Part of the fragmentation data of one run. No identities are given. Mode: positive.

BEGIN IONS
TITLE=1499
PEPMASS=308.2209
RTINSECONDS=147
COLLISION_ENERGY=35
58.042 5
76.075 4
84.070 4
136.075 8
179.130 5
262.216 6
290.210 45
308.221 100
END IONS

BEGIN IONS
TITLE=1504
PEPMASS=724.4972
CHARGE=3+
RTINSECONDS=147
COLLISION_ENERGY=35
173.461 100
177.111 41
199.125 12
211.202 10
221.138 38
239.359 12
265.165 11
309.190 15
327.200 11
341.339 18
353.216 20
355.791 12
380.370 10
390.791 11
392.831 10
676.067 11
724.497 23
945.646 11
946.156 12
990.168 14
1011.685 22
1092.661 13
END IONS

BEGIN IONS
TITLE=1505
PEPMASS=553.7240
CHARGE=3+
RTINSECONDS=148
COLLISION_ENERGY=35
155.656 11
173.092 12
173.457 100
173.466 24
177.111 13
221.137 26
223.063 19
299.060 11
319.760 15
355.068 21
371.100 35
404.262 12
536.458 14
599.876 12
869.370 15
924.628 13
950.436 13
END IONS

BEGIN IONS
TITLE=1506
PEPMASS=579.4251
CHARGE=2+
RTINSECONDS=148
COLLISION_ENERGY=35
133.085 73
134.089 8
161.651 8
173.453 24
173.463 100
177.111 38
180.943 8
192.148 8
199.125 8
199.626 10
217.826 9
221.137 21
233.631 8
274.181 8
299.616 8
301.162 9
429.966 12
563.343 10
763.646 10
1072.455 10
1110.882 10
1145.919 10
END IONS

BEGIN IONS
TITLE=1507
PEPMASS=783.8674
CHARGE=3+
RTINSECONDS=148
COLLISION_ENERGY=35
173.454 21
173.463 100
176.483 12
177.112 38
191.375 10
198.393 12
204.400 14
206.519 11
221.137 14
554.811 16
752.623 17
1494.368 14
1919.711 16
END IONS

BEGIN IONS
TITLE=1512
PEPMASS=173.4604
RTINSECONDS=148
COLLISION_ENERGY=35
57.032 56
76.906 50
128.070 100
154.004 55
162.064 58
170.918 55
END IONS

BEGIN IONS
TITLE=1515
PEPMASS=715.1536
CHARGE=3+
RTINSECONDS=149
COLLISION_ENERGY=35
173.459 100
175.095 12
177.111 80
199.124 17
221.137 55
229.651 10
243.149 13
248.725 9
265.163 13
283.173 12
313.309 17
357.336 15
363.790 12
571.868 13
715.155 12
866.090 10
932.130 11
954.650 12
976.156 18
1052.754 13
1854.524 11
1939.211 10
END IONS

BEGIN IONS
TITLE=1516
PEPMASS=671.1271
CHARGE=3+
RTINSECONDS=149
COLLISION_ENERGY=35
173.457 100
173.466 18
177.111 26
199.125 17
221.137 19
221.335 10
276.444 9
354.957 10
420.184 12
544.255 12
614.150 12
635.587 13
639.379 11
710.009 10
753.131 11
916.556 13
933.094 11
1057.786 12
1185.919 10
1198.172 12
1202.378 11
1711.043 13
END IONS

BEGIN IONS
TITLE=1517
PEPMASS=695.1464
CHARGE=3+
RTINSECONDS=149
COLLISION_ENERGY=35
165.148 7
173.453 23
173.463 100
177.112 25
221.138 13
341.342 9
401.076 10
405.449 10
954.421 11
954.536 10
998.010 11
1892.085 10
1919.998 13
END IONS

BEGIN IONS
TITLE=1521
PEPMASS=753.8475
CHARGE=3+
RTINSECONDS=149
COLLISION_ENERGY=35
173.460 100
177.111 41
199.124 7
221.137 25
228.956 9
243.651 9
265.164 8
271.745 7
275.500 8
286.864 8
295.690 8
344.228 8
371.231 7
528.087 8
657.000 8
753.845 19
1043.130 8
1086.230 9
1207.745 9
1272.881 9
1390.965 10
1778.411 11
END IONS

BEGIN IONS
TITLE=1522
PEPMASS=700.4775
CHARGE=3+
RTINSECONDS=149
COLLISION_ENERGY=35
163.420 8
173.453 19
173.463 100
175.095 12
177.111 40
194.110 9
196.752 9
221.137 26
288.346 9
289.236 9
313.308 15
325.976 9
432.028 10
459.164 10
501.814 11
564.191 13
683.527 26
706.399 12
1616.920 11
1744.049 11
END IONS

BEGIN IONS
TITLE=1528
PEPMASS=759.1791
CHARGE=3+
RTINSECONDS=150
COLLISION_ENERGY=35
156.583 15
173.455 89
173.465 100
173.548 13
177.111 46
177.690 15
207.637 13
215.911 12
220.241 15
221.876 14
226.349 15
450.136 17
514.508 18
521.716 17
1120.561 16
1454.240 17
END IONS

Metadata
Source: Homo sapiens
Acquired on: Obitrap ID-X Tribrid
Material: tibial bone
Method: HILIC, positive ESI, metabolomics
Decomposition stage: Fresh
Clinical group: deceased body donor
Time: 2-10 days (fresh, pre-placement)
Project: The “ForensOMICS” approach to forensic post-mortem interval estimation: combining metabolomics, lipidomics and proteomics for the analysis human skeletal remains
